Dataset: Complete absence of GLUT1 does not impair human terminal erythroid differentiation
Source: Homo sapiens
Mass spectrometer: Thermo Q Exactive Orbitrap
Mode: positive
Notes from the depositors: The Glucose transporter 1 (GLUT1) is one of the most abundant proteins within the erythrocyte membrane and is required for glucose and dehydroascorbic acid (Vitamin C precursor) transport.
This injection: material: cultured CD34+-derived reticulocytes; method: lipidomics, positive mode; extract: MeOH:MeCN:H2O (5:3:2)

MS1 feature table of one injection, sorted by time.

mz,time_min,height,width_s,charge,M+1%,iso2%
169.134,0.94,2.9e4,57,-,-,-
243.218,0.94,2.6e4,42,-,-,-
182.032,0.94,2.4e4,56,-,-,-
215.057,0.94,1.8e4,26,-,-,-
191.179,0.94,1.7e4,7,-,-,-
181.033,0.94,1.6e4,20,-,-,-
263.160,0.94,1.5e4,5,-,-,-
248.237,0.94,1.4e4,14,-,-,-
159.169,0.97,5.7e4,52,-,-,-
225.043,0.97,3.9e4,5,-,-,-
224.063,0.97,3.7e4,5,-,-,-
227.106,0.97,3.3e4,72,-,-,-
225.221,0.97,2.5e4,12,-,-,-
157.005,0.97,2.1e4,35,-,-,-
139.018,0.97,1.8e4,43,-,-,-
192.042,0.97,1.5e4,10,-,-,-
777.232,0.97,1.4e4,18,-,-,-
292.105,0.97,1.3e4,7,-,-,-
832.241,0.97,1.2e4,7,-,-,-
222.055,0.99,5.1e4,70,-,-,-
244.103,0.99,4.1e4,89,-,-,-
235.050,0.99,3.5e4,47,-,-,-
241.049,0.99,2.3e4,56,-,-,-
419.775,0.99,2.3e4,9,-,-,-
838.542,0.99,2.2e4,5,-,-,-
221.124,0.99,1.7e4,13,-,-,-
217.062,0.99,1.4e4,8,-,-,-
270.316,1.01,9.6e4,8,1,25,-
236.237,1.01,2.2e4,8,-,-,-
352.224,1.03,6.4e4,13,-,-,-
184.046,1.03,2.1e4,52,-,-,-
197.128,1.03,1.4e4,29,-,-,-
196.133,1.03,1.3e4,16,-,-,-
267.279,1.05,1.2e5,6,1,18,-
467.348,1.05,6.3e4,5,-,-,-
176.983,1.05,5.2e4,93,-,-,-
199.039,1.05,2.9e4,68,-,-,-
906.259,1.05,2.3e4,73,-,-,-
177.981,1.05,1.4e4,7,-,-,-
241.086,1.07,1.4e5,110,-,-,-
